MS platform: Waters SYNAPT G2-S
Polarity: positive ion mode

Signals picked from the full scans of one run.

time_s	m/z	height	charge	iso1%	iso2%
609	329.990	1.3e3	-	-	-
609	599.055	1.3e3	-	-	-
609	361.008	1.2e3	-	-	-
609	433.992	9.5e2	-	-	-
609	736.015	8.9e2	2	125	-
609	478.987	8.3e2	2	63	-
609	221.029	7.8e2	-	-	-
609	648.988	6.8e2	-	-	-
609	197.029	6.5e2	-	-	-
610	418.013	2.6e3	2	56	-
610	327.019	2.5e3	1	31	24
610	283.029	2.1e3	-	-	-
610	640.001	1.9e3	2	79	-
610	437.987	1.5e3	2	36	-
610	651.484	1.4e3	2	97	-
610	544.985	1.4e3	2	71	-
610	303.019	1.4e3	-	-	-
610	543.986	1.3e3	2	68	-
610	265.019	8.5e2	-	-	-
610	149.026	8.1e2	-	-	-
610	211.045	7.9e2	-	-	-
610	688.989	7.5e2	2	119	-
610	690.488	7.1e2	-	-	-
610	758.978	6.9e2	2	69	-
610	575.000	6.4e2	-	-	-
610	330.990	6.1e2	-	-	-
610	838.955	6.0e2	-	-	-
610	846.009	5.9e2	2	126	-
610	592.975	5.9e2	-	-	-
610	448.974	5.2e2	-	-	-
611	632.010	2.9e3	2	98	-
611	535.997	2.8e3	2	101	-
611	257.030	2.7e3	-	-	-
611	430.499	2.4e3	-	-	-
611	176.019	2.2e3	-	-	-
611	322.001	2.2e3	2	53	-
611	644.496	2.1e3	1	41	-
611	274.041	2.0e3	-	-	-
611	728.023	2.0e3	2	94	-
611	436.987	2.0e3	2	75	-
